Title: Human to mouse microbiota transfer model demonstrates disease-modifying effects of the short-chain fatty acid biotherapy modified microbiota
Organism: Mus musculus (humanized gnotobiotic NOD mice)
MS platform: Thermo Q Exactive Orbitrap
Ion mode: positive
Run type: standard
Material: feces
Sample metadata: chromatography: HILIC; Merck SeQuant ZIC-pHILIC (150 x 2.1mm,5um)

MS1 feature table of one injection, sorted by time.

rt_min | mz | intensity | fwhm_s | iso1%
17.15 | 196.0821 | 1.8e5 | 19 | -
17.15 | 225.0163 | 1.7e5 | 12 | -
17.15 | 227.1388 | 1.1e5 | 6 | -
17.16 | 453.4099 | 1.3e5 | 5 | -
17.16 | 168.0660 | 1.1e5 | 15 | -
17.18 | 209.0692 | 1.7e5 | 139 | -
17.18 | 261.0375 | 1.4e5 | 16 | -
17.18 | 362.2416 | 1.1e5 | 7 | -
17.18 | 626.8325 | 9.3e4 | 22 | -
17.20 | 464.8824 | 9.4e4 | 113 | -
17.21 | 226.9369 | 9.2e4 | 65 | -
17.23 | 223.0757 | 9.0e4 | 30 | -
17.24 | 100.1121 | 2.4e5 | 13 | -
17.26 | 218.8960 | 4.6e5 | 173 | -
17.27 | 303.9031 | 1.7e5 | 38 | -
17.27 | 348.2574 | 1.0e5 | 38 | -
17.31 | 340.1920 | 1.3e5 | 11 | -
17.32 | 178.9035 | 3.1e5 | 176 | -
17.34 | 434.8136 | 2.1e5 | 156 | -
17.39 | 340.3269 | 2.3e5 | 9 | 41
17.39 | 212.1286 | 2.0e5 | 9 | -
17.39 | 340.1819 | 1.5e5 | 6 | -
17.39 | 169.1215 | 8.9e4 | 7 | -
17.40 | 138.0553 | 1.0e5 | 126 | -
17.40 | 216.1600 | 9.2e4 | 65 | -
17.40 | 145.9859 | 9.1e4 | 138 | -
17.42 | 193.0977 | 5.7e5 | 55 | -
17.42 | 163.0758 | 4.2e5 | 291 | -
17.42 | 340.2262 | 2.5e5 | 44 | -
17.42 | 212.1169 | 2.4e5 | 123 | -
17.42 | 474.8062 | 1.9e5 | 76 | -
17.43 | 129.1388 | 1.8e5 | 80 | -
17.43 | 186.9446 | 1.7e5 | 42 | -
17.47 | 136.9501 | 2.9e5 | 206 | -
17.47 | 332.1635 | 1.4e5 | 60 | -
17.47 | 392.8266 | 1.2e5 | 12 | -
17.47 | 562.7673 | 9.0e4 | 31 | -
17.48 | 340.3159 | 1.7e5 | 12 | -
17.48 | 169.0723 | 1.2e5 | 23 | -
17.50 | 96.9574 | 5.6e5 | 94 | -
17.50 | 238.0923 | 9.5e4 | 28 | -
17.50 | 242.9143 | 9.1e4 | 38 | -
17.51 | 227.1993 | 1.3e5 | 45 | -
17.51 | 374.8828 | 1.0e5 | 66 | -
17.53 | 580.7671 | 9.9e4 | 8 | -
17.55 | 89.0711 | 5.1e5 | 360 | -
17.55 | 122.5473 | 1.0e5 | 10 | -
17.59 | 212.0744 | 2.5e5 | 44 | -
17.59 | 212.1230 | 1.6e5 | 40 | -
17.59 | 453.2782 | 1.6e5 | 21 | -
17.61 | 153.1027 | 9.1e4 | 27 | -
17.63 | 340.3279 | 2.4e5 | 8 | -
17.64 | 212.1121 | 1.9e5 | 6 | -
17.66 | 212.0682 | 1.1e5 | 11 | -
17.66 | 348.2575 | 9.9e4 | 23 | -
17.72 | 145.0974 | 1.6e5 | 6 | -
17.74 | 340.3158 | 2.0e5 | 56 | -
17.75 | 307.2135 | 1.6e5 | 5 | -
17.79 | 368.8417 | 2.1e5 | 84 | -
17.79 | 302.8991 | 9.0e4 | 17 | -
17.80 | 242.0335 | 3.2e5 | 38 | -
17.80 | 405.1995 | 1.2e5 | 31 | -
17.80 | 326.0496 | 9.0e4 | 35 | -
17.82 | 340.2942 | 2.0e5 | 11 | -
17.82 | 212.1122 | 1.7e5 | 4 | -
17.82 | 316.1890 | 1.3e5 | 34 | -
17.82 | 340.8040 | 1.3e5 | 4 | -
17.82 | 450.7881 | 1.1e5 | 39 | -
17.83 | 212.0615 | 1.6e5 | 12 | -
17.83 | 227.1993 | 1.4e5 | 66 | -
17.83 | 542.8550 | 8.9e4 | 16 | -
17.85 | 180.9403 | 1.0e5 | 111 | -
17.85 | 648.8157 | 9.5e4 | 13 | -
17.86 | 304.0079 | 2.0e5 | 31 | -
17.86 | 282.0260 | 1.6e5 | 29 | -
17.86 | 325.9899 | 1.1e5 | 37 | -
17.86 | 281.9215 | 9.2e4 | 91 | -
17.88 | 96.9574 | 5.7e5 | 16 | -
17.88 | 212.0679 | 1.4e5 | 19 | -
17.90 | 302.5654 | 1.4e5 | 13 | -
17.91 | 340.2262 | 2.7e5 | 28 | -
17.91 | 340.2037 | 2.0e5 | 16 | -
17.96 | 261.0472 | 1.2e5 | 20 | -
17.98 | 143.0342 | 1.2e5 | 16 | -
18.01 | 348.2575 | 1.1e5 | 11 | -
18.01 | 498.3425 | 9.2e4 | 18 | -
18.02 | 453.2784 | 1.3e5 | 17 | -
18.02 | 262.1441 | 1.0e5 | 43 | -
18.02 | 227.1525 | 9.7e4 | 6 | -
18.04 | 153.1027 | 9.4e4 | 34 | -
18.06 | 212.1292 | 2.4e5 | 34 | -
18.06 | 340.1798 | 1.6e5 | 8 | -
18.06 | 183.1023 | 9.0e4 | 37 | -
18.10 | 224.0771 | 3.8e5 | 35 | -
18.10 | 333.1467 | 1.1e5 | 34 | -
18.12 | 102.1279 | 2.7e5 | 51 | -
18.13 | 96.9574 | 5.8e5 | 78 | -
18.15 | 304.9377 | 1.9e5 | 106 | -
18.15 | 229.0323 | 1.6e5 | 31 | -
18.18 | 203.9562 | 2.8e5 | 241 | -
